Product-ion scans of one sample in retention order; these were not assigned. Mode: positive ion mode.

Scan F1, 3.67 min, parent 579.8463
89.0590; 30
133.0837; 22
149.0205; 16
177.1112; 28
193.0481; 100
194.0542; 11
221.1377; 10
237.0757; 27
276.1505; 11
563.2708; 39
564.2824; 10
571.3324; 33
571.8214; 14
579.8460; 42

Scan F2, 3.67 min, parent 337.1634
133.0632; 17
141.0167; 24
149.0945; 46
159.0307; 100
161.0613; 20
173.0612; 23
175.1093; 19
177.0467; 31
191.1414; 79
235.0575; 44
259.0957; 17
273.1422; 21
319.1116; 34
319.1418; 18

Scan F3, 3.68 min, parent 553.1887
119.0093; 3
137.0195; 2
141.0173; 3
199.0207; 20
210.1154; 2
275.0219; 3
305.1874; 2
323.1980; 4
341.2082; 3
375.0520; 19
376.0594; 3
377.1288; 2
377.1612; 8
553.1907; 100

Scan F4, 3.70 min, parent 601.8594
89.0581; 42
131.0685; 17
133.0835; 52
144.0782; 26
166.0902; 31
177.1094; 22
210.1172; 24
232.1268; 26
309.1865; 17
590.8710; 30
591.8608; 19
593.3448; 60
599.3710; 18
601.8578; 100

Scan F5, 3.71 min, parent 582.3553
87.0456; 13
89.0585; 85
133.0843; 100
155.0983; 36
177.1107; 59
190.1199; 12
193.0479; 31
199.1263; 35
221.1411; 49
237.0747; 13
243.1499; 35
287.6851; 12
571.3334; 17
579.3105; 13

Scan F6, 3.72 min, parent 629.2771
195.0517; 2
238.0796; 2
318.7657; 2
327.1347; 2
327.2043; 2
463.2502; 2
609.3151; 4
613.3870; 2
626.3503; 23
626.8542; 21
627.1840; 2
627.2360; 4
627.3542; 7
629.2790; 100

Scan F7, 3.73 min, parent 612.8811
89.0592; 100
90.0618; 18
117.0897; 13
124.0787; 22
133.0840; 76
144.0760; 17
177.1105; 58
221.1368; 22
243.1467; 15
254.1437; 18
276.1584; 27
287.1723; 13
611.3297; 46
612.8822; 13

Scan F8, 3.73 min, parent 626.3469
89.0577; 10
133.0830; 17
149.0235; 7
177.1095; 18
193.0486; 51
237.0787; 10
607.3029; 17
615.3666; 13
623.0296; 100
623.8738; 38
624.0341; 27
624.3239; 26
624.3737; 22
626.3538; 60

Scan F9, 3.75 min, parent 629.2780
89.0578; 19
131.0757; 5
133.0851; 25
155.0872; 5
177.1135; 25
199.1286; 12
215.0798; 6
221.1305; 6
353.2233; 4
371.2124; 5
626.3489; 76
626.8517; 60
627.3510; 24
629.2792; 100

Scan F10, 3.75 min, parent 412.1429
89.0586; 5
124.0806; 4
133.0824; 4
192.0479; 5
193.0572; 8
206.0622; 4
221.0892; 4
236.1096; 100
237.1128; 20
238.1099; 9
412.1406; 67

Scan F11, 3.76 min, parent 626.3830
89.0590; 25
133.0848; 26
177.1117; 10
193.0469; 13
199.1252; 7
221.1345; 6
541.0097; 8
615.3597; 9
622.0247; 7
623.0323; 100
623.8729; 14
624.0312; 26
624.3180; 8
624.3704; 9

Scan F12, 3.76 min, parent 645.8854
89.0564; 29
133.0845; 100
144.0766; 29
177.1098; 28
232.1262; 15
353.2220; 15
634.8976; 49
637.3829; 21
637.8837; 31
638.3710; 21
643.2533; 16
643.3994; 15
643.9059; 25
645.8856; 65

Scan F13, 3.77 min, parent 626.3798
89.0575; 12
133.0855; 16
177.1109; 13
199.1243; 7
221.1342; 6
243.1481; 6
269.9386; 7
541.0127; 11
622.0278; 11
623.0294; 100
623.8795; 8
624.0357; 41
624.3351; 6
624.3724; 6

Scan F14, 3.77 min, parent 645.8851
89.0594; 92
133.0848; 83
144.0762; 21
177.1074; 43
210.1151; 23
221.1393; 24
232.1265; 23
237.0790; 24
243.1499; 20
637.3773; 39
643.4125; 33
643.9135; 24
644.0071; 34
645.8883; 100

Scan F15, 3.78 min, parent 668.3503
89.0579; 15
133.0849; 32
177.1092; 21
193.0479; 59
221.1361; 12
237.0759; 22
651.3199; 36
656.9072; 15
657.4023; 16
659.3829; 19
659.8951; 25
665.4198; 28
665.9254; 21
668.3503; 100

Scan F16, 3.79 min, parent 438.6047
89.0573; 57
90.0597; 12
102.0654; 13
133.0848; 100
144.0782; 15
155.0973; 31
166.0870; 11
177.1110; 43
188.0989; 20
210.1208; 12
261.1118; 13
262.1827; 15
397.1994; 20
420.1268; 13

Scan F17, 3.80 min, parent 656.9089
89.0581; 100
131.0683; 12
133.0857; 36
177.1128; 22
207.9883; 8
248.1157; 14
291.1726; 8
295.6927; 13
413.6768; 8
648.3822; 8
653.8745; 13
654.3104; 8
654.4256; 8
655.3515; 42

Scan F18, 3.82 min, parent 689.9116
89.0585; 73
131.0689; 22
133.0840; 41
144.0747; 21
177.1102; 34
193.0465; 27
575.2344; 18
678.9264; 32
679.9341; 33
681.4014; 22
687.2915; 26
687.4302; 92
687.9465; 31
689.9104; 100

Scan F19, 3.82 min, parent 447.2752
80.0537; 11
89.0590; 66
102.0681; 19
124.0799; 26
133.0844; 100
146.0938; 19
155.0968; 28
162.0687; 15
168.1069; 22
177.1088; 43
188.1074; 9
221.1385; 13
265.1631; 12
368.2067; 12

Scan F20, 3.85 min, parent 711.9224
89.0602; 26
133.0879; 52
166.0894; 27
177.1128; 47
193.0479; 27
237.0731; 56
238.0810; 24
369.1507; 24
570.2990; 27
703.4200; 23
708.1520; 23
709.4488; 100
709.9613; 28
711.9299; 89

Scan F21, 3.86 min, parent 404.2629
118.0488; 100
119.0528; 8
128.0699; 5
155.1048; 6
180.0521; 4
209.0915; 4
218.1304; 7
290.1581; 14
311.2218; 15
331.2137; 8
334.9036; 6
357.0434; 4
390.3237; 5
404.2632; 69

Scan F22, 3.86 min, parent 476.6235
80.0558; 14
89.0593; 76
90.0608; 10
103.0698; 10
124.0806; 36
133.0849; 100
146.0938; 13
153.0823; 14
155.0989; 37
177.1112; 66
199.1246; 49
220.9778; 15
221.1347; 13
265.1667; 11

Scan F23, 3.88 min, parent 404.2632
90.0523; 7
98.1015; 6
118.0492; 100
142.0747; 7
211.1336; 8
214.1472; 6
218.1332; 14
272.1511; 8
288.1114; 6
290.1602; 8
331.2062; 10
358.1852; 6
368.9961; 6
404.2673; 47

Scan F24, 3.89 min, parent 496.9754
80.0548; 17
89.0587; 83
102.0663; 40
124.0812; 23
133.0852; 100
144.0737; 16
155.0957; 21
166.0897; 40
177.1102; 45
210.1215; 14
221.1403; 51
243.1526; 13
254.1337; 12
371.2281; 13

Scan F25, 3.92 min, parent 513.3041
89.0582; 47
102.0669; 40
124.0815; 37
131.0677; 24
133.0833; 100
144.0761; 19
166.0901; 40
177.1125; 62
199.1262; 25
221.1405; 27
232.1277; 23
337.2524; 20
462.2603; 50
480.2842; 28

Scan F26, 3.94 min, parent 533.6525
80.0541; 24
89.0582; 72
124.0775; 27
133.0861; 100
144.0763; 56
146.1022; 27
155.0979; 72
166.0915; 33
177.1103; 96
188.1044; 25
221.1422; 35
232.1250; 24
357.1310; 33
516.3018; 24

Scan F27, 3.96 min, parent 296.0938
132.0093; 5
143.0810; 4
164.1040; 6
175.0738; 13
177.0180; 4
179.0589; 4
190.0293; 9
222.0866; 5
232.0835; 5
268.1002; 20
278.0853; 20
279.0881; 6
294.2212; 4
296.0935; 100

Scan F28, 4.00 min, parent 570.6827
89.0575; 38
133.0844; 100
144.0736; 25
146.0925; 18
155.0985; 21
166.0837; 19
175.0987; 16
177.1104; 78
188.1028; 34
221.1400; 37
232.1328; 20
243.1526; 36
393.1393; 19
568.3358; 19

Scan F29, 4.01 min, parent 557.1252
89.0582; 15
133.0839; 18
177.1097; 14
259.0909; 8
276.0512; 8
277.1011; 9
294.0593; 10
317.0794; 9
335.0890; 10
363.0901; 12
381.0934; 100
382.0948; 16
554.2404; 16
557.1261; 87

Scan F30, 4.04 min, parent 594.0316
80.0540; 27
87.0423; 22
89.0588; 100
124.0778; 21
133.0836; 76
146.0943; 27
155.1005; 45
177.1092; 63
188.1018; 19
199.1252; 46
221.1371; 95
243.1504; 52
265.1623; 32
550.2958; 15

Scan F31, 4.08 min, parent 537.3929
156.0889; 13
213.1618; 12
215.0845; 12
237.1028; 12
253.1781; 16
261.1685; 14
345.1429; 12
375.0793; 13
388.0860; 17
484.3660; 20
516.3170; 12
519.3757; 23
535.2783; 12
537.3901; 100

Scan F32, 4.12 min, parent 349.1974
82.0576; 9
120.0490; 9
121.0675; 9
186.0962; 8
221.1037; 11
227.1184; 11
247.0809; 9
255.1147; 10
298.7233; 10
311.1250; 11
318.0099; 14
330.8466; 16
331.1884; 16
349.1980; 100

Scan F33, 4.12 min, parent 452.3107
96.0450; 5
110.0710; 6
156.0734; 14
187.1903; 4
206.1695; 4
215.1520; 4
309.1826; 4
372.2261; 4
389.2494; 4
406.3076; 17
407.3132; 4
450.2615; 10
450.2966; 25
452.3097; 100

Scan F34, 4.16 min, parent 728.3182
179.1425; 4
181.0087; 4
194.0642; 8
199.0208; 40
276.0754; 3
285.0789; 7
372.2012; 15
373.0972; 3
374.1486; 11
377.1565; 100
378.1602; 12

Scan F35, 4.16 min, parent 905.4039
141.0186; 8
196.0116; 11
215.0759; 19
267.0706; 18
276.0744; 51
285.0804; 62
294.0881; 9
373.0953; 29
374.1497; 100
375.1483; 10
462.1670; 34
462.6639; 15
551.2362; 22
551.7352; 7

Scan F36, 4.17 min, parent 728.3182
194.0659; 6
199.0204; 28
276.0738; 6
285.0803; 10
294.0875; 3
372.2011; 15
373.2018; 3
374.1501; 14
374.6523; 6
377.1571; 100
378.1598; 11

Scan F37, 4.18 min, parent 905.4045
215.0748; 16
264.0752; 11
267.0719; 17
276.0749; 54
285.0800; 62
294.0854; 10
373.0965; 22
374.1494; 100
374.6506; 42
375.1527; 19
462.1612; 19
462.6686; 18
551.2328; 15
551.7349; 17

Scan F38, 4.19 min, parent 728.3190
194.0648; 8
199.0205; 36
276.0809; 3
285.0813; 12
372.2045; 22
374.1472; 29
374.6519; 8
377.1570; 100
378.1601; 13

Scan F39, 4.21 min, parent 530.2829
135.1179; 7
189.1359; 5
201.1599; 5
232.1680; 6
243.1716; 6
252.1605; 5
257.1897; 4
321.2604; 5
339.2634; 14
414.2995; 100
415.3058; 24
416.3005; 6
432.3086; 26
433.3072; 7

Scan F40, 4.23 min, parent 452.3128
87.0225; 3
110.0683; 5
112.0821; 3
125.0991; 2
156.0763; 12
159.0763; 3
288.1903; 2
379.0844; 5
406.3016; 5
407.3111; 8
408.3270; 7
450.2917; 6
450.7050; 2
452.3104; 100

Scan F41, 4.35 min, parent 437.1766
86.0974; 6
149.0994; 6
175.1127; 12
176.1237; 5
188.1016; 6
235.1324; 25
259.2466; 6
284.1062; 6
352.6710; 6
377.1082; 6
377.1520; 33
419.2285; 5
420.2957; 10
437.1740; 100

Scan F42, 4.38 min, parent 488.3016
146.0921; 9
198.0139; 10
198.1192; 8
241.0493; 9
268.2215; 8
282.1994; 12
345.1349; 9
365.1140; 11
367.1591; 9
416.7033; 8
436.2317; 9
469.1928; 9
486.3046; 11
488.2990; 100

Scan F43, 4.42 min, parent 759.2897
155.1012; 8
169.1951; 9
227.1281; 8
297.1238; 43
339.1324; 9
431.2526; 8
473.1559; 17
528.6836; 9
579.2605; 8
583.2557; 48
584.2589; 18
682.7588; 10
741.2978; 15
759.2890; 100

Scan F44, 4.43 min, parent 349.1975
91.0517; 7
93.0597; 8
107.0879; 6
144.0934; 7
163.0388; 7
200.1278; 6
201.0093; 7
232.9306; 10
260.1459; 8
261.1473; 7
275.1631; 7
290.2159; 7
326.1379; 7
349.1958; 100

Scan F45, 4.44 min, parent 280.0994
91.0492; 5
148.0306; 9
173.0250; 6
174.0351; 10
188.0133; 6
192.0509; 8
206.0612; 20
218.0595; 6
234.1033; 12
235.0508; 7
237.0872; 7
262.0856; 23
263.0985; 6
280.1018; 100

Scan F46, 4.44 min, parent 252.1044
158.0576; 4
178.0607; 4
179.0387; 3
192.0432; 8
193.0457; 4
194.0568; 3
197.0633; 3
206.0627; 11
210.0645; 3
218.0595; 5
221.0875; 4
234.0883; 7
235.9692; 4
252.1025; 100

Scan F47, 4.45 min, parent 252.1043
124.1070; 5
170.9097; 5
179.0376; 14
192.0418; 6
193.0553; 10
194.0648; 8
203.0468; 8
204.0428; 7
206.0632; 16
218.0693; 7
224.0049; 5
227.9282; 5
234.0905; 8
252.1042; 100

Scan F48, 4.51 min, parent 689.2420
149.1317; 5
188.1014; 7
215.0236; 7
230.1474; 7
305.1346; 6
343.1176; 12
365.1562; 6
367.1651; 11
367.2303; 6
369.1835; 8
369.2310; 6
372.2761; 8
377.0930; 14
689.2385; 100

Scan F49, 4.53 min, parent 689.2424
81.0711; 11
115.0357; 9
232.1327; 9
277.1732; 11
315.0861; 10
343.1130; 16
353.0111; 10
380.1967; 14
385.0815; 16
495.2259; 14
531.1722; 10
551.1713; 12
678.8943; 12
689.2389; 100

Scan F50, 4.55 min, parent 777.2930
193.0494; 16
219.0647; 5
237.0803; 5
281.1014; 5
342.0701; 6
370.1617; 6
383.1761; 5
496.3348; 5
666.9198; 4
756.3298; 10
773.3468; 6
774.3463; 6
774.4492; 5
777.2981; 100

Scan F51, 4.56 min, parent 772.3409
89.0580; 29
193.0502; 21
196.9254; 15
237.0756; 13
297.0440; 14
359.0733; 18
385.0935; 100
386.0990; 27
429.1139; 28
430.1154; 17
445.1975; 13
473.1570; 18
755.3050; 24
772.3512; 51

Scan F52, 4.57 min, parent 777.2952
193.0467; 5
215.0261; 7
277.1099; 4
281.1041; 6
308.1133; 6
334.2379; 4
385.0587; 7
386.0979; 8
419.2441; 4
429.1320; 5
569.2078; 5
733.9473; 4
756.1683; 5
777.2914; 100

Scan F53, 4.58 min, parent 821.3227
89.0605; 3
193.0490; 4
221.1393; 5
299.1401; 4
324.1286; 3
344.9687; 3
351.2055; 5
357.1788; 4
385.0848; 11
386.0944; 7
489.2828; 3
747.3060; 4
818.3781; 5
821.3236; 100

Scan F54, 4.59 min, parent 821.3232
89.0579; 6
193.0551; 8
213.1546; 4
215.0341; 6
227.0629; 5
349.2077; 4
351.2094; 7
430.1261; 4
463.2374; 5
493.1887; 5
498.2939; 4
817.3657; 7
818.3843; 8
821.3186; 100

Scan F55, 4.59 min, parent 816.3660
133.0840; 26
160.0616; 10
193.0495; 36
281.1049; 16
333.2117; 12
359.2919; 11
385.0916; 100
386.0916; 20
392.3199; 12
429.1148; 42
463.2472; 20
799.3346; 24
814.4667; 11
816.3596; 78

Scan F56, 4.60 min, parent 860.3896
89.0583; 17
133.0847; 21
193.0446; 25
210.9645; 10
325.1325; 10
359.0837; 18
385.0882; 100
386.0979; 34
429.1212; 30
507.2679; 12
670.3960; 9
843.3455; 12
844.3741; 11
860.3823; 75

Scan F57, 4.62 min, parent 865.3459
198.1152; 8
237.0798; 6
372.2094; 6
385.0919; 9
391.1969; 6
394.2522; 7
438.2260; 6
451.2274; 6
529.7380; 6
681.7897; 6
705.8485; 6
726.6937; 7
843.2336; 6
865.3478; 100

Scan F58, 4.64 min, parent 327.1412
85.0265; 10
89.0593; 7
91.0538; 8
103.0422; 8
138.1013; 10
143.0848; 7
144.0764; 7
171.1056; 8
193.1282; 17
224.2013; 9
230.1440; 9
281.1340; 15
289.1843; 12
327.1424; 100

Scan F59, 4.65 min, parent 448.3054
139.0482; 10
159.1151; 11
213.1623; 15
215.1756; 14
245.1485; 11
269.8818; 9
279.0687; 10
309.2524; 12
311.8659; 10
337.2552; 11
373.2715; 13
415.3060; 10
421.1596; 10
448.3000; 100

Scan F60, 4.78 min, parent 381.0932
190.0283; 5
243.1418; 4
259.0906; 4
261.0182; 3
276.0513; 8
277.1007; 15
294.0622; 14
296.0572; 4
317.0764; 7
318.0821; 3
335.0925; 14
337.1003; 7
379.2635; 5
381.0911; 100

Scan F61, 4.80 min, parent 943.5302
141.0222; 24
145.0469; 17
147.0639; 26
163.0555; 16
203.1751; 19
243.1472; 15
255.2158; 22
261.2183; 15
309.1138; 17
423.3592; 57
441.3688; 100
599.3963; 16
617.4157; 22
618.4088; 16

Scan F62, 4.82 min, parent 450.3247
133.1021; 5
147.1151; 7
158.0783; 6
159.1142; 7
201.1630; 9
213.1623; 5
215.1794; 12
321.2588; 9
339.2707; 15
413.3072; 6
414.2999; 100
415.3036; 35
432.3107; 26
433.3129; 6

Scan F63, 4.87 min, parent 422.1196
116.0156; 3
165.0875; 4
240.1910; 3
261.0144; 4
261.1047; 15
277.0411; 4
279.0687; 4
288.0334; 4
289.0492; 5
319.0947; 61
320.0934; 24
321.0894; 4
376.1170; 5
422.1186; 100

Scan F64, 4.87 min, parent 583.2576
86.1012; 7
142.9366; 7
209.1054; 7
238.1076; 9
247.2061; 9
297.1232; 76
298.1244; 29
299.1275; 16
466.2497; 8
488.2734; 9
491.1834; 8
574.8296; 7
580.2992; 7
583.2546; 100

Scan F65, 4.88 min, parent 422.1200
116.0156; 3
119.0889; 3
174.0249; 4
261.0196; 3
275.0311; 3
277.0467; 3
278.0457; 3
289.0476; 4
303.0651; 4
319.0919; 26
320.1024; 13
387.9994; 3
420.2649; 4
422.1189; 100

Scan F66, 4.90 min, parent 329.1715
133.1046; 13
147.0840; 10
167.1098; 12
185.1300; 10
209.1573; 9
245.0890; 8
266.8997; 12
275.1926; 12
295.2332; 9
309.2117; 18
313.2360; 14
314.0552; 10
327.1849; 15
329.1756; 100

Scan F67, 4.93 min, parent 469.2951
119.0834; 21
147.1169; 17
339.2615; 37
397.2669; 19
409.1848; 37
414.2987; 100
415.3038; 29
432.3118; 39
433.3100; 19
453.2509; 15
454.2230; 15
454.2958; 22
460.7904; 16
469.2916; 78

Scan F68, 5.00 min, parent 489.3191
97.0616; 6
177.0428; 6
201.0347; 7
274.2039; 9
297.1947; 7
339.2087; 8
427.3187; 21
451.2109; 11
469.1548; 7
471.3134; 30
472.3094; 12
481.2306; 8
487.3098; 18
489.3231; 100

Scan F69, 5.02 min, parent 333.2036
132.0796; 8
135.1193; 5
147.1241; 4
168.0822; 4
188.0695; 6
194.0022; 4
228.2029; 5
241.1129; 4
242.1654; 5
242.2473; 5
313.0792; 6
318.2049; 4
331.1987; 7
333.2011; 100

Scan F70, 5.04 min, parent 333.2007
79.0558; 8
85.0651; 7
173.0961; 13
175.1505; 6
189.1177; 6
192.1808; 6
196.1416; 7
201.1218; 7
229.1523; 8
233.2211; 6
238.1281; 7
263.2289; 9
270.2451; 7
333.2041; 100

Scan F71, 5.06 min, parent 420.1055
266.0758; 13
273.1054; 35
317.0738; 14
337.1097; 20
345.0614; 14
355.1263; 18
358.2713; 14
363.0788; 86
364.0858; 23
374.0886; 13
376.2846; 15
391.1407; 40
414.1664; 13
420.1030; 100

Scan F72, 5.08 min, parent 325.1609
77.0052; 3
81.0680; 3
83.0095; 3
110.0707; 3
123.1148; 12
141.1287; 6
150.0971; 4
163.1133; 3
261.1755; 4
263.2046; 4
265.1415; 18
291.2061; 6
323.1834; 15
325.1630; 100

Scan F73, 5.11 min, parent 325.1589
83.0115; 9
117.0363; 7
124.1197; 7
125.0986; 10
135.1232; 11
151.1065; 7
155.1022; 7
159.0445; 10
195.1243; 12
245.2239; 8
265.1380; 12
266.1121; 8
323.1829; 11
325.1627; 100

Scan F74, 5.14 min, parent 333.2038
77.0063; 3
79.0516; 4
92.8687; 4
118.0813; 4
130.0563; 4
135.1158; 4
193.1240; 6
238.1069; 5
242.2450; 6
243.2073; 5
273.1380; 6
279.2272; 6
317.2013; 4
333.2019; 100

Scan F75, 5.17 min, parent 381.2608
99.0782; 8
109.0972; 6
172.0816; 8
225.9774; 8
228.9050; 6
237.1448; 7
321.1663; 10
324.2644; 8
330.2026; 8
357.0898; 8
366.2341; 8
379.1911; 8
379.2503; 10
381.2607; 100

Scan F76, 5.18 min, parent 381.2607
119.0874; 8
133.0855; 7
207.2086; 7
247.1291; 7
253.0365; 9
295.2237; 9
318.2121; 6
319.8419; 6
321.2207; 8
332.1423; 6
336.9850; 7
343.1261; 11
379.2357; 9
381.2597; 100

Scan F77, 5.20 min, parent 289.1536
110.0648; 16
137.0202; 22
152.1370; 20
186.1015; 14
187.0934; 16
205.1181; 15
206.0258; 16
230.8919; 16
242.2525; 16
259.1689; 16
271.1573; 18
272.1778; 16
279.0760; 21
289.1502; 100

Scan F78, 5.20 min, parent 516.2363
221.0775; 12
238.1005; 39
250.1070; 30
251.1596; 13
264.1180; 15
292.1480; 15
320.1435; 20
321.1513; 15
338.1524; 62
339.1524; 17
380.2011; 100
381.2093; 22
406.1743; 34
516.2369; 42

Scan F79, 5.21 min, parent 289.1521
90.9771; 11
109.1009; 9
118.0824; 12
126.1253; 13
138.1333; 13
145.0630; 8
169.1225; 7
175.0984; 7
215.1174; 9
227.1435; 8
228.1447; 11
242.2528; 55
243.2437; 11
289.1512; 100

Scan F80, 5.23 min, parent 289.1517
97.9910; 12
116.0678; 12
120.0827; 14
122.0785; 12
128.9863; 18
129.0677; 14
131.0871; 13
183.1716; 10
227.1256; 13
229.0258; 18
242.2472; 53
273.0121; 13
276.9279; 11
289.1546; 100

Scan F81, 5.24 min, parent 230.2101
90.0532; 5
115.0537; 5
130.0228; 6
146.1005; 7
162.0874; 6
184.2015; 5
188.1213; 9
200.9573; 4
202.2169; 39
203.2129; 6
203.7854; 7
212.1945; 8
213.2010; 5
230.2117; 100

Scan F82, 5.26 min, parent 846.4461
119.0840; 79
120.0888; 6
135.0810; 27
281.1391; 28
415.1426; 3
415.2107; 100
416.2102; 26
417.2178; 6
432.2344; 29
433.2452; 14
437.1946; 47
438.1997; 7

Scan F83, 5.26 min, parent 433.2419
107.0822; 4
111.0417; 5
119.0844; 100
120.0865; 10
129.0555; 7
133.0627; 5
135.0787; 56
136.0863; 4
281.1349; 16
282.1409; 5
405.1581; 10
415.2110; 38
416.2110; 15
423.1662; 5

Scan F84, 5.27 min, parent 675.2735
292.1521; 18
320.1449; 44
338.1601; 18
343.1334; 15
357.1463; 19
362.2583; 15
380.2024; 100
406.1800; 48
499.2387; 47
500.2392; 28
538.2180; 15
556.2336; 29
582.2202; 25
675.2731; 63

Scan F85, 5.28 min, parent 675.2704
320.1448; 34
338.1574; 12
357.1485; 17
380.1956; 35
381.2020; 24
406.1834; 15
499.2403; 48
500.2477; 12
539.2325; 13
556.2352; 36
557.2325; 22
582.2162; 30
657.2462; 21
675.2720; 100

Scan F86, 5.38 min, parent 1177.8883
357.2782; 100
358.2812; 24
375.2889; 7
785.5916; 30
786.5967; 17
787.5966; 5

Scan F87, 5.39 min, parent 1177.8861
357.2780; 100
358.2823; 21
359.2846; 3
375.2870; 9
785.5926; 35
786.5995; 18
787.6035; 5

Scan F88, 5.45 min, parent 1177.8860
339.2676; 6
357.2789; 100
358.2806; 24
359.2837; 5
375.2887; 11
376.2905; 4
785.5942; 44
786.5959; 22
787.5997; 6

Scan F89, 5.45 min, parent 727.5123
331.1901; 3
332.1906; 4
333.1992; 7
334.2074; 3
335.2184; 100
336.2211; 20
337.1054; 4
337.2318; 6
357.2859; 4
415.2816; 69
416.2857; 19
417.2819; 4
433.2884; 10

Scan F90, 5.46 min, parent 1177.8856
339.2692; 7
357.2784; 100
358.2812; 24
359.2838; 3
375.2891; 16
785.5939; 42
786.5941; 23
787.6009; 6

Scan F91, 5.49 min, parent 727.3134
131.0855; 14
133.0986; 12
225.1679; 24
332.1889; 11
357.2751; 25
415.2806; 100
416.2510; 10
416.2885; 23
433.2689; 10
607.2697; 13
667.2961; 37
691.3844; 14
725.3361; 40
727.3164; 90

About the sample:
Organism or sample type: Homo sapiens
Instrument: maXis
Study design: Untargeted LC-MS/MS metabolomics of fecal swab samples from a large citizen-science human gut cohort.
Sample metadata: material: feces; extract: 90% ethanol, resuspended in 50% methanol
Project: AmericanGut3K dataset
